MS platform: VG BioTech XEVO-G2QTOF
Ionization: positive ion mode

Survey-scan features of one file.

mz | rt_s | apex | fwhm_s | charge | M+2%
425.298 | 416 | 6.5e2 | 1 | - | -
533.325 | 416 | 7.5e2 | 1 | 1 | -
283.602 | 417 | 1.2e3 | 2 | - | -
266.631 | 417 | 7.0e2 | 1 | - | -
1012.499 | 417 | 1.9e3 | 1 | - | -
283.609 | 417 | 1.4e3 | 1 | - | -
302.189 | 417 | 7.1e2 | 1 | - | -
675.260 | 417 | 1.3e3 | 1 | - | -
181.121 | 417 | 5.7e2 | 1 | - | -
504.284 | 417 | 1.1e3 | 1 | - | -
284.167 | 418 | 6.0e2 | 1 | - | -
158.961 | 418 | 6.7e2 | 4 | - | -
158.154 | 418 | 7.4e2 | 3 | - | -
689.351 | 418 | 6.6e2 | 1 | 1 | -
423.297 | 418 | 8.6e2 | 1 | - | -
452.257 | 418 | 5.7e2 | 2 | - | -
465.229 | 419 | 1.1e3 | 3 | 1 | -
465.222 | 419 | 1.0e3 | 1 | - | -
448.232 | 419 | 6.8e2 | 1 | - | -
973.512 | 419 | 9.9e2 | 1 | - | -
675.287 | 419 | 9.0e2 | 1 | - | -
974.561 | 419 | 9.7e2 | 1 | - | -
423.289 | 419 | 9.5e2 | 2 | - | -
975.552 | 419 | 6.5e2 | 2 | - | -
470.268 | 420 | 6.4e2 | 2 | - | -
532.321 | 420 | 8.2e2 | 1 | - | -
158.957 | 420 | 6.0e2 | 1 | - | -
509.240 | 420 | 7.7e2 | 1 | - | -
525.225 | 420 | 5.9e2 | 1 | - | -
974.562 | 420 | 1.0e3 | 2 | - | -
453.262 | 421 | 1.2e3 | 2 | - | -
975.568 | 421 | 6.1e2 | 2 | - | -
435.255 | 421 | 1.6e3 | 2 | - | -
471.274 | 421 | 1.5e3 | 2 | - | -
516.332 | 422 | 1.3e3 | 4 | - | -
451.253 | 422 | 6.4e2 | 1 | - | -
453.266 | 422 | 1.0e3 | 2 | - | -
489.308 | 422 | 7.4e2 | 2 | - | -
509.234 | 422 | 1.1e3 | 2 | 1 | -
489.297 | 422 | 5.5e2 | 2 | - | -
